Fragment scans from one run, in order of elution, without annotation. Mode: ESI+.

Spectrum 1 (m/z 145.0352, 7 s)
strong (>30%): 84.9598 122.0193
medium (5-30%): 99.0441 102.9703 120.9809 121.9662
weak (<5%): 97.0077

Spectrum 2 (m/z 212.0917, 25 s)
strong (>30%): 87.0442 126.0550 152.0708 194.0814 212.0897
medium (5-30%): 70.0655 81.0338 84.0809 86.0966 113.9638 120.0811 125.0711 131.9742 166.0862 166.0980 184.0966 193.0968 195.0761

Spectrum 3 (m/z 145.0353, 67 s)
strong (>30%): 84.9598 122.0192
medium (5-30%): 86.0965 99.0441 102.9703 120.9809 121.9661
weak (<5%): 97.0077

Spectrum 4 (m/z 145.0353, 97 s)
strong (>30%): 84.9598 122.0193
medium (5-30%): 97.0075 99.0440 102.9703 120.9809 121.9662

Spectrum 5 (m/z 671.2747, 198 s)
strong (>30%): 343.1658
medium (5-30%): 70.0655 344.1700 466.2343 467.2410 671.2740
weak (<5%): 86.0966 301.1534

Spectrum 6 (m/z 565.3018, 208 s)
strong (>30%): 343.1657 344.1733 565.3009
medium (5-30%): 86.0965 285.1595 345.1769 441.2259 468.2498
weak (<5%): 271.1444

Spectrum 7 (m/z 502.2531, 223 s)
strong (>30%): 209.1049 333.1810 345.1451
medium (5-30%): 148.0758 194.0813 210.1123 273.1593 301.1542 334.1844
weak (<5%): 180.1019

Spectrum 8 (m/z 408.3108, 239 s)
strong (>30%): 355.2633 373.2737 390.3017 408.3156
medium (5-30%): 81.0701 95.0856 107.0857 119.0858 121.1011 145.1015 147.1166 159.1169 161.1330 211.1486 247.1692 337.2529 353.2479 372.2965

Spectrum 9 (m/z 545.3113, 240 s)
strong (>30%): 271.1439 297.1593 421.2360 545.3099
medium (5-30%): 86.0965 298.1665 406.2136 420.2287 422.2391
weak (<5%): 272.1465

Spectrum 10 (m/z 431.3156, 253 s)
strong (>30%): 81.0701 95.0856 99.0804 107.0856 109.1014 119.0857 121.1012 133.1013 145.1011 146.0270 147.1170 159.1171 253.1959 255.2107 271.2061 395.2943 413.3052 431.3197

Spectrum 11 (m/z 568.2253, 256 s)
strong (>30%): 393.2101 411.2210 429.2314 447.2419 527.1988
medium (5-30%): 120.0811 180.1021 394.2139 412.2243 430.2357 448.2450 465.2509 491.1767 509.1870 528.2023 545.2087
weak (<5%): 81.0700 107.0853

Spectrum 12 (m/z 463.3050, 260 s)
strong (>30%): 81.0699 95.0857 105.0700 107.0856 109.1012 119.0854 121.1013 126.0221 147.1168 159.1173 173.1324 213.1635 253.1953 255.2107 271.2049 409.2749 427.2833 445.2933

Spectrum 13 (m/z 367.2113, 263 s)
strong (>30%): 81.0700 107.0853 255.2103 367.2088
medium (5-30%): 93.0700 95.0855 105.0701 109.1011 121.1012 131.0856 133.1012 135.1167 145.1011 177.0911 256.2188 283.1688 331.2268 349.2008

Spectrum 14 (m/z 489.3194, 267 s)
strong (>30%): 81.0701 93.0699 95.0855 105.0701 109.1014 119.0855 121.1012 135.1168 145.1013 147.1172 149.0966 159.1169 173.1322 175.1482 185.1329 489.3167
medium (5-30%): 107.0855 133.1005

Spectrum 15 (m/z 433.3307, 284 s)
strong (>30%): 81.0699 93.0700 95.0856 99.0804 107.0855 109.1012 110.0713 113.0962 121.1013 145.1013 147.1164 159.1169 253.1955 255.2096 271.2057 289.2150 397.3116 415.3195

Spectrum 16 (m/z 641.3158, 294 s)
strong (>30%): 301.1540 516.2333
medium (5-30%): 413.1705 429.1664 431.1806
weak (<5%): 302.1579 303.1667 329.1479

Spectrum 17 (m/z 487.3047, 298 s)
strong (>30%): 95.0855 107.0855 109.1011 119.0856 121.0649 121.1013 133.1012 145.1012 147.1170 159.1171 161.0965 161.1327 173.1326 185.1326 187.1481 191.1431 215.1434 487.3018

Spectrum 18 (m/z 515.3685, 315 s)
strong (>30%): 52.0572 52.9235 79.0549 93.0699 95.0859 109.1006 126.0218 145.1017 162.1133 337.2504 462.2647

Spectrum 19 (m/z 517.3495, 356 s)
strong (>30%): 162.1127 163.1165 517.3474
weak (<5%): 60.0813 248.0705

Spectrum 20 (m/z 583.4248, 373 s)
strong (>30%): 311.1883 329.1996
medium (5-30%): 293.1789 312.1936 330.2017 347.2109 583.4265

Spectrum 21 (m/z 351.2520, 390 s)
strong (>30%): 351.2507
medium (5-30%): 81.0701 81.9134 88.9885 90.9768 95.0854 107.0855 121.1010 123.0440 194.9598 204.0701 224.9366 309.1754 311.1891 327.1837 328.1879 330.2150 335.3829

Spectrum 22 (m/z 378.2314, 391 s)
strong (>30%): 319.1942 337.2048 355.2160
medium (5-30%): 243.0904 261.1010 338.2086

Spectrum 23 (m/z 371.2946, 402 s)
strong (>30%): 81.0700 95.0856 109.1009 135.1167 371.2973
medium (5-30%): 55.0548 83.0856 93.0700 107.0852 121.1012 133.0608 133.1014 147.1169 149.1328 161.1328 175.1489 215.1792 339.2701

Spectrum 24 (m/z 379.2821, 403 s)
strong (>30%): 379.2812
medium (5-30%): 162.0749 295.1381 319.1926 320.1989 325.7842 337.2072 338.2077

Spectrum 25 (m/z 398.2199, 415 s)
strong (>30%): 174.9901 185.0108 189.0058 203.0214 215.0580 271.0838 299.1150 339.1844
medium (5-30%): 70.0655 131.0005 170.9949 173.0105 199.0266 213.0420 289.0943 338.1866 356.1973 373.1883

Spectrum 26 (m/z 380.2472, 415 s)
strong (>30%): 321.2102 339.2213 357.2318
medium (5-30%): 80.9481 123.0442 340.2245 358.2352 375.2420
weak (<5%): 322.2148

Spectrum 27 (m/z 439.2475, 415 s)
strong (>30%): 174.9902 185.0110 189.0057 203.0215 215.0581 271.0839 299.1149 339.1841 355.1779 357.1942 373.1892
medium (5-30%): 140.0685 170.9949 199.0266 213.0420 217.0372 289.0944 337.1653

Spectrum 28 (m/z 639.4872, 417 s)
strong (>30%): 321.2101 339.2214 357.2318
medium (5-30%): 340.2246 358.2351 375.2426 639.4882
weak (<5%): 380.2483

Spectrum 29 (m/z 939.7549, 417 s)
strong (>30%): 321.2096 339.2210 357.2316 639.4881
medium (5-30%): 340.2267 358.2363 375.2425 380.2481 640.4955

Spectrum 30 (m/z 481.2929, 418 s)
strong (>30%): 481.2926
medium (5-30%): 345.2386
weak (<5%): 95.0855 121.1012 126.0221 155.0110 165.0905 167.1472 194.1543 372.2978
